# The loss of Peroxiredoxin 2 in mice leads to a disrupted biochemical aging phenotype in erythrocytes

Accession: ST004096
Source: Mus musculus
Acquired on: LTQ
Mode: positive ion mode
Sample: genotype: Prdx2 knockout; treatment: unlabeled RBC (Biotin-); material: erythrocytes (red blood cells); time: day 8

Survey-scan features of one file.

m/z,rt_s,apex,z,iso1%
320.3,312,5.7e4,-,-
213.1,312,5.5e4,-,-
103.2,312,5.1e4,-,-
343.5,312,4.9e4,-,-
457.2,312,3.3e4,-,-
233.1,312,3.1e4,-,-
556.2,312,2.9e4,-,-
153.1,312,2.1e4,-,-
559.6,312,2.1e4,-,-
722.8,312,1.9e4,-,-
739.8,313,8.9e4,-,-
806.6,313,8.4e4,-,-
804.1,313,7.4e4,-,-
804.6,313,7.2e4,-,-
790.4,313,6.6e4,-,-
823.7,313,6.3e4,-,-
835.2,313,5.0e4,-,-
466.1,313,4.9e4,-,-
809.1,313,4.4e4,-,-
832.1,313,4.3e4,-,-
768.9,313,4.2e4,-,-
459.4,313,3.9e4,-,-
607.4,313,3.3e4,-,-
690.7,313,3.2e4,-,-
821.5,313,3.0e4,-,-
659.3,313,3.0e4,-,-
675.6,313,2.9e4,-,-
800.2,313,2.8e4,-,-
580.6,313,2.6e4,-,-
496.4,313,2.5e4,-,-
753.5,313,2.5e4,-,-
490.3,313,2.3e4,-,-
585.3,313,2.3e4,-,-
474.2,313,1.8e4,-,-
620.5,313,1.5e4,-,-
245.2,313,6.6e4,-,-
390.4,313,5.5e4,-,-
259.1,313,4.3e4,-,-
281.2,313,3.5e4,-,-
837.4,313,3.2e4,-,-
808.1,313,2.2e4,-,-
679.5,313,2.0e4,-,-
850.5,313,1.3e4,-,-
197.1,314,5.9e4,-,-
427.1,314,5.3e4,-,-
157.2,314,3.1e4,-,-
549.5,314,2.4e4,-,-
729.3,314,2.3e4,-,-
695.3,314,2.0e4,-,-
406.1,314,1.6e4,-,-
500.2,314,1.6e4,-,-
660.3,314,8.7e4,1,39
366.3,314,8.4e4,-,-
186.2,314,4.4e4,-,-
555.9,314,2.1e4,-,-
736.7,314,1.6e4,-,-
413.3,314,5.2e4,-,-
211.2,314,3.8e4,-,-
265.2,314,3.6e4,-,-
478.7,314,2.7e4,-,-
351.4,314,2.5e4,-,-
530.2,314,2.4e4,-,-
350.2,314,2.2e4,-,-
226.3,314,2.0e4,-,-
817.6,314,1.9e4,-,-
517.6,314,1.7e4,-,-
888.4,314,1.3e4,-,-
653.5,314,1.2e4,-,-
259.5,315,8.8e4,-,-
365.2,315,7.3e4,-,-
242.3,315,5.1e4,-,-
408.2,315,4.6e4,-,-
637.2,315,4.5e4,-,-
271.2,315,4.2e4,-,-
342.5,315,2.1e4,-,-
881.9,315,1.8e4,-,-
596.3,315,1.6e4,-,-
904.9,315,1.5e4,-,-
828.4,315,7.4e4,-,-
810.3,315,7.3e4,-,-
839.9,315,7.0e4,-,-
825.3,315,6.7e4,-,-
425.2,315,5.8e4,-,-
832.0,315,5.6e4,-,-
796.6,315,5.6e4,-,-
393.2,315,5.2e4,-,-
428.1,315,5.0e4,-,-
837.1,315,4.6e4,-,-
334.2,315,4.1e4,-,-
590.0,315,3.8e4,-,-
759.9,315,3.4e4,-,-
703.9,315,3.4e4,-,-
315.2,315,3.3e4,-,-
310.2,315,3.1e4,-,-
495.8,315,2.9e4,-,-
770.6,315,2.9e4,-,-
815.3,315,2.8e4,-,-
493.5,315,2.8e4,-,-
707.1,315,2.7e4,-,-
706.0,315,2.4e4,-,-
